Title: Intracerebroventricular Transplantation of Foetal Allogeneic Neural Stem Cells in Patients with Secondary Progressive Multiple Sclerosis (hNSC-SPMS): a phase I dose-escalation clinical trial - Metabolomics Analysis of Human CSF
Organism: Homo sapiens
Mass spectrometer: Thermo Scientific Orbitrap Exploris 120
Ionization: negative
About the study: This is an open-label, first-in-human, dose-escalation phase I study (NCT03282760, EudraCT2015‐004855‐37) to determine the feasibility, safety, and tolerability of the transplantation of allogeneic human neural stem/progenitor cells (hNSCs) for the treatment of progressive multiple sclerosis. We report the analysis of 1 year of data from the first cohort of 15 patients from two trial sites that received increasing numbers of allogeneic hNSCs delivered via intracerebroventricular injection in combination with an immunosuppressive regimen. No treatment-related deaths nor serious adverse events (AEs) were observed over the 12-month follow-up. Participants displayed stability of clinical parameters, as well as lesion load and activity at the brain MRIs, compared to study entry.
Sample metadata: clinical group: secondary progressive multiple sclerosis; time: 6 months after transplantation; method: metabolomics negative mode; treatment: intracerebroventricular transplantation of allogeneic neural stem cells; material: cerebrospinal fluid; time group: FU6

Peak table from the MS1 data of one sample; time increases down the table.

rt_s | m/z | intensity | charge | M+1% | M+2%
226 | 174.8871 | 2.4e5 | - | - | -
226 | 281.2486 | 2.3e5 | - | - | -
226 | 241.0746 | 1.8e5 | - | - | -
226 | 217.8540 | 1.7e5 | - | - | -
226 | 607.2023 | 1.5e5 | - | - | -
226 | 306.1967 | 1.4e5 | - | - | -
226 | 116.0354 | 1.3e5 | - | - | -
226 | 534.3547 | 1.2e5 | - | - | -
226 | 804.1610 | 1.2e5 | - | - | -
226 | 372.2940 | 1.1e5 | - | - | -
226 | 351.2210 | 1.1e5 | - | - | -
226 | 163.0613 | 1.0e5 | - | - | -
226 | 723.0904 | 9.8e4 | - | - | -
226 | 173.0456 | 9.8e4 | - | - | -
226 | 130.9573 | 9.7e4 | - | - | -
226 | 579.3575 | 9.2e4 | - | - | -
226 | 227.0414 | 9.1e4 | - | - | -
226 | 371.1203 | 8.3e4 | - | - | -
226 | 187.0613 | 8.2e4 | - | - | -
226 | 112.9993 | 7.7e4 | - | - | -
226 | 267.2330 | 7.4e4 | - | - | -
226 | 143.0350 | 7.0e4 | - | - | -
226 | 112.0153 | 6.9e4 | - | - | -
226 | 669.1750 | 6.5e5 | 1 | 46 | 30
226 | 65.0145 | 4.3e5 | - | - | -
226 | 647.1274 | 3.9e5 | - | - | -
226 | 232.9246 | 2.9e5 | - | - | -
226 | 117.0193 | 2.8e5 | - | - | -
226 | 216.0626 | 2.7e5 | - | - | -
226 | 94.9807 | 2.5e5 | - | - | -
226 | 285.0832 | 2.0e5 | - | - | -
226 | 366.2172 | 1.6e5 | - | - | -
226 | 519.1036 | 1.5e5 | - | - | -
226 | 314.9280 | 1.4e5 | - | - | -
226 | 818.5919 | 1.3e5 | 1 | 52 | -
226 | 817.1573 | 1.3e5 | - | - | -
226 | 202.0470 | 1.2e5 | - | - | -
226 | 215.0924 | 1.2e5 | - | - | -
226 | 392.3170 | 1.0e5 | - | - | -
226 | 257.1759 | 9.8e4 | - | - | -
226 | 341.1091 | 9.4e4 | - | - | -
226 | 403.2885 | 8.9e4 | - | - | -
226 | 259.1188 | 8.3e4 | - | - | -
226 | 426.1876 | 7.7e4 | - | - | -
226 | 361.2595 | 7.0e4 | - | - | -
226 | 123.9021 | 1.2e6 | - | - | -
226 | 519.3908 | 7.8e5 | - | - | -
226 | 445.0847 | 6.3e5 | - | - | -
226 | 593.1225 | 6.1e5 | 1 | 47 | 26
226 | 351.2028 | 4.0e5 | 1 | 19 | -
226 | 846.6230 | 3.9e5 | 1 | 35 | -
226 | 172.9579 | 3.2e5 | - | - | -
226 | 655.1593 | 3.2e5 | 1 | 57 | 34
226 | 179.0350 | 2.6e5 | - | - | -
226 | 403.3064 | 2.4e5 | 1 | 27 | -
226 | 871.6909 | 2.2e5 | 1 | 66 | -
226 | 371.0658 | 2.0e5 | - | - | -
226 | 820.6078 | 1.9e5 | 1 | 66 | -
226 | 75.0088 | 1.7e5 | - | - | -
226 | 671.1184 | 1.7e5 | 1 | 51 | -
226 | 447.0814 | 1.6e5 | - | - | -
226 | 185.0432 | 1.4e5 | - | - | -
226 | 201.9061 | 1.3e5 | - | - | -
226 | 729.1416 | 1.3e5 | 1 | 61 | -
226 | 149.9447 | 1.3e5 | - | - | -
226 | 536.3808 | 1.2e5 | - | - | -
226 | 161.9136 | 1.1e5 | - | - | -
226 | 649.1262 | 1.1e5 | - | - | -
226 | 687.5783 | 1.0e5 | - | - | -
226 | 103.9567 | 9.6e4 | - | - | -
226 | 175.9329 | 8.3e4 | - | - | -
226 | 401.1301 | 7.2e4 | - | - | -
226 | 238.9129 | 6.9e4 | - | - | -
226 | 461.3488 | 6.1e4 | - | - | -
226 | 844.6078 | 6.0e4 | - | - | -
226 | 136.8917 | 8.3e5 | - | - | -
226 | 135.8948 | 3.4e5 | - | - | -
226 | 160.9356 | 3.1e5 | - | - | -
226 | 92.9280 | 3.0e5 | - | - | -
226 | 523.1334 | 2.9e5 | 1 | 27 | -
226 | 167.8366 | 2.4e5 | - | - | -
226 | 147.9465 | 2.3e5 | - | - | -
226 | 94.9251 | 1.8e5 | - | - | -
226 | 705.0975 | 1.1e5 | - | - | -
226 | 137.8919 | 9.8e4 | - | - | -
226 | 535.1350 | 8.6e4 | - | - | -
226 | 832.6075 | 7.2e4 | - | - | -
226 | 164.9286 | 7.1e4 | - | - | -
226 | 684.1728 | 6.8e4 | - | - | -
226 | 707.0951 | 6.2e4 | - | - | -
227 | 223.7984 | 3.0e5 | 1 | 21 | 43
227 | 221.8005 | 2.8e5 | - | - | -
227 | 214.8329 | 2.1e5 | - | - | -
227 | 169.8337 | 2.0e5 | - | - | -
227 | 212.8347 | 2.0e5 | - | - | -
227 | 180.9568 | 6.4e4 | - | - | -
227 | 187.0976 | 2.5e5 | - | - | -
227 | 173.0820 | 2.3e5 | - | - | -
227 | 170.8333 | 2.0e5 | - | - | -
227 | 145.0506 | 1.7e5 | - | - | -
227 | 172.8301 | 1.3e5 | - | - | -
227 | 168.8362 | 9.1e4 | - | - | -
227 | 522.1375 | 4.4e5 | - | - | -
227 | 208.9346 | 1.8e5 | - | - | -
227 | 210.9315 | 1.4e5 | - | - | -
227 | 245.8450 | 9.6e4 | - | - | -
227 | 100.9336 | 8.2e4 | - | - | -
228 | 217.0031 | 6.7e5 | - | - | -
228 | 146.9830 | 6.3e4 | - | - | -
228 | 201.0255 | 1.1e6 | 1 | 10 | 13
228 | 234.9758 | 5.9e5 | - | - | -
228 | 235.9737 | 3.8e5 | - | - | -
228 | 146.9660 | 3.4e5 | - | - | -
228 | 156.9909 | 3.1e5 | - | - | -
228 | 223.0207 | 2.5e5 | - | - | -
228 | 236.9713 | 2.3e5 | - | - | -
228 | 119.9470 | 1.9e5 | - | - | -
228 | 305.0232 | 1.8e5 | - | - | -
228 | 187.0099 | 1.5e5 | - | - | -
228 | 202.9874 | 1.0e5 | - | - | -
228 | 171.0275 | 9.9e4 | - | - | -
228 | 209.0043 | 9.3e4 | - | - | -
228 | 291.0074 | 8.7e4 | - | - | -
228 | 142.9752 | 6.5e4 | - | - | -
228 | 521.1373 | 1.2e6 | - | - | -
228 | 196.9015 | 8.2e5 | - | - | -
228 | 272.8833 | 3.9e5 | - | - | -
228 | 171.1027 | 3.4e5 | 1 | 12 | -
228 | 157.0870 | 2.3e5 | - | - | -
228 | 269.2122 | 2.0e5 | 1 | 22 | -
228 | 297.2436 | 1.0e5 | - | - | -
228 | 315.1813 | 7.7e4 | - | - | -
228 | 166.0404 | 3.7e5 | - | - | -
228 | 185.1183 | 1.4e5 | - | - | -
228 | 242.1761 | 1.3e5 | - | - | -
228 | 343.2126 | 6.2e4 | - | - | -
229 | 200.8929 | 1.2e6 | - | - | -
229 | 277.8744 | 5.3e5 | - | - | -
229 | 118.9242 | 4.1e5 | - | - | -
229 | 278.8704 | 3.8e5 | - | - | -
229 | 176.9492 | 3.2e5 | - | - | -
229 | 180.9405 | 3.0e5 | - | - | -
229 | 96.9763 | 2.1e5 | - | - | -
229 | 122.9695 | 2.1e5 | - | - | -
229 | 213.1496 | 1.8e5 | - | - | -
229 | 201.8929 | 1.7e5 | - | - | -
229 | 174.9536 | 8.5e4 | - | - | -
229 | 199.1340 | 6.8e4 | - | - | -
229 | 96.9601 | 1.3e6 | - | - | -
229 | 136.8917 | 1.0e6 | - | - | -
229 | 98.9720 | 8.3e5 | - | - | -
229 | 178.9449 | 5.3e5 | - | - | -
229 | 135.8948 | 3.9e5 | - | - | -
229 | 354.8519 | 3.0e5 | 1 | 23 | 51
229 | 156.9974 | 1.7e5 | - | - | -
229 | 137.8919 | 1.4e5 | - | - | -
229 | 202.9289 | 1.3e5 | - | - | -
229 | 122.0724 | 1.3e5 | - | - | -
229 | 311.1687 | 1.3e5 | 1 | 21 | -
229 | 436.8206 | 1.2e5 | - | - | -
229 | 158.9931 | 1.1e5 | - | - | -
229 | 216.9094 | 1.1e5 | - | - | -
229 | 416.8145 | 1.1e5 | - | - | -
229 | 240.9081 | 9.8e4 | - | - | -
229 | 238.8916 | 8.4e4 | - | - | -
229 | 173.0091 | 8.1e4 | - | - | -
229 | 318.8847 | 8.0e4 | - | - | -
229 | 129.0921 | 7.6e4 | - | - | -
229 | 244.9394 | 7.5e4 | - | - | -
229 | 161.9136 | 7.1e4 | - | - | -
229 | 279.8703 | 6.7e4 | - | - | -
229 | 236.9160 | 2.7e5 | - | - | -
229 | 238.9120 | 2.5e5 | - | - | -
229 | 316.8899 | 1.3e5 | - | - | -
229 | 325.1844 | 1.1e5 | - | - | -
229 | 143.1077 | 1.1e5 | - | - | -
229 | 260.8733 | 9.4e4 | - | - | -
229 | 292.8996 | 9.1e4 | - | - | -
229 | 236.8787 | 7.2e4 | - | - | -
229 | 258.9178 | 6.8e4 | - | - | -
229 | 372.8624 | 6.2e4 | - | - | -
229 | 176.9007 | 6.1e4 | - | - | -
229 | 257.1758 | 5.6e5 | 1 | 15 | -
229 | 157.1234 | 4.4e5 | 1 | 7 | -
229 | 88.9880 | 4.0e5 | - | - | -
229 | 132.9002 | 1.7e5 | - | - | -
229 | 290.9032 | 1.4e5 | - | - | -
229 | 340.7959 | 1.1e5 | - | - | -
229 | 256.9224 | 6.8e4 | - | - | -
229 | 317.9222 | 6.5e4 | - | - | -
230 | 352.8562 | 3.0e5 | 1 | 23 | -
230 | 274.8791 | 2.4e5 | - | - | -
230 | 234.8721 | 1.2e5 | - | - | -
230 | 205.8671 | 7.1e4 | - | - | -
230 | 338.7953 | 7.0e4 | - | - | -
230 | 337.7964 | 6.9e4 | - | - | -
230 | 155.0018 | 6.5e5 | - | - | -
230 | 80.9169 | 4.8e5 | - | - | -
230 | 171.1391 | 4.6e5 | 1 | 9 | -
230 | 242.8727 | 8.4e4 | - | - | -
